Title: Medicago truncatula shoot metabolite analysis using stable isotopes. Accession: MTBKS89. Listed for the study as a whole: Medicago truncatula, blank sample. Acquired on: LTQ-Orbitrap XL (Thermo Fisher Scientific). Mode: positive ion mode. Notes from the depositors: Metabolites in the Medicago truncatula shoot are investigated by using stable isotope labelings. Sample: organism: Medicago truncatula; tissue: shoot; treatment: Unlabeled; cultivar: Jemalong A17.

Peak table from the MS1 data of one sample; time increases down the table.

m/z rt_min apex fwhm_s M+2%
465.234 32.36 8.4e5 9 -
484.276 32.52 4.0e7 10 4
489.232 32.52 7.3e6 10 3
950.519 32.52 6.8e6 10 14
512.308 32.52 5.0e6 10 3
955.474 32.52 1.5e6 10 15
719.345 32.52 8.4e5 10 -
269.045 32.63 1.9e6 11 1
795.454 33.08 8.6e5 11 11
588.323 33.11 9.0e6 10 6
593.279 33.11 2.6e6 10 5
571.297 33.11 2.1e6 10 5
616.355 33.11 1.6e6 8 6
484.276 33.37 4.2e6 11 3
489.232 33.37 8.8e5 11 -
116.173 33.48 1.1e6 9 -
1045.558 33.52 1.8e7 14 21
562.770 33.52 1.1e6 16 -
1067.541 33.52 9.3e5 14 19
316.285 33.55 1.8e6 9 -
104.837 33.74 1.3e6 9 -
511.754 33.78 9.5e5 17 -
943.527 33.81 2.2e7 15 18
965.509 33.81 1.5e6 15 15
484.276 33.88 2.6e6 13 3
1045.559 34.31 2.7e6 12 21
1131.559 34.63 1.7e6 12 23
658.329 35.02 9.0e5 11 7
1029.527 35.06 2.4e6 14 20
941.512 35.21 2.1e6 12 16
797.469 35.29 8.7e5 12 11
299.092 35.45 1.1e6 12 -
199.181 35.72 2.1e6 14 -
301.071 35.75 2.7e6 12 1
1070.060 35.87 3.9e6 12 5
118.840 36.07 2.8e6 14 -
1069.558 36.11 4.5e7 18 22
118.952 36.11 1.7e6 14 -
923.501 36.11 1.2e6 11 15
574.770 36.15 9.8e5 33 -
1091.541 36.19 9.7e5 32 23
496.341 36.73 1.3e6 37 3
294.264 36.80 2.0e6 18 1
249.206 36.83 1.4e6 18 1
694.402 36.83 1.4e6 11 7
677.375 36.83 9.7e5 11 6
432.239 36.91 1.3e7 13 3
387.181 36.91 4.8e6 11 2
404.207 36.91 4.2e6 11 3
409.163 36.91 1.4e6 11 3
1155.559 37.47 7.3e6 13 25
313.071 37.50 1.0e6 11 -
923.501 37.97 4.2e6 13 17
476.278 38.19 1.4e6 13 3
327.087 38.29 2.0e6 12 2
299.092 38.46 9.7e5 12 -
315.087 39.75 3.6e6 11 1
599.411 40.49 1.2e6 13 9
518.325 40.64 1.8e6 15 3
478.294 40.70 2.3e6 11 2
497.312 41.15 1.2e6 11 4
532.349 41.15 1.0e6 11 4
358.369 41.21 1.7e6 9 2
478.294 41.50 1.2e6 11 3
518.325 41.53 1.4e6 15 4
213.149 42.11 1.2e6 7 -
583.416 42.41 2.1e6 14 10
454.294 44.09 2.1e6 16 2
520.341 44.58 1.6e6 21 4
716.524 44.81 2.2e6 305 -
717.527 45.01 9.4e5 307 -
338.342 46.32 3.9e6 64 -
520.341 46.32 1.0e6 28 3
339.346 46.43 9.1e5 64 -
959.571 47.05 2.6e6 75 -
613.483 47.14 1.1e7 53 10
954.616 47.14 7.0e6 64 18
758.571 47.14 4.5e6 495 -
782.571 47.14 3.2e6 529 8
775.537 47.14 2.7e6 51 13
960.575 47.14 1.5e6 77 -
937.590 47.14 1.0e6 51 19
757.526 47.14 1.0e6 53 -
691.404 48.32 1.1e6 28 8
686.449 48.32 8.6e5 28 9
226.159 48.44 1.2e6 9 -
534.286 49.43 1.5e6 10 6
409.274 49.46 1.0e6 12 4
686.521 49.56 1.5e6 28 9
825.477 49.69 9.1e5 18 13
532.356 49.79 1.1e6 53 -
702.215 50.23 1.4e6 29 31
607.293 51.00 1.5e6 25 7
743.436 51.10 1.7e6 15 10
738.480 51.10 1.0e6 15 9
708.513 51.32 1.5e6 83 12
280.264 51.62 5.3e6 14 2
778.548 51.76 9.7e5 20 -
732.564 51.93 2.7e6 27 10
824.554 52.06 1.3e6 27 12
829.509 52.10 2.5e6 25 14
827.493 52.64 1.5e6 17 12
754.546 53.16 8.7e5 43 11
732.564 53.30 3.4e6 34 11
599.411 53.41 1.5e6 15 9
599.411 53.93 1.3e6 35 8
798.523 54.09 1.1e6 22 -
820.595 54.50 2.4e6 28 15
613.484 54.50 1.7e6 36 -
792.564 54.56 4.2e6 51 14
797.519 54.59 2.1e6 34 -
811.498 54.92 1.4e6 28 13
282.279 55.26 9.2e6 16 2
628.196 55.44 9.0e5 16 28
776.234 56.03 1.9e6 23 45
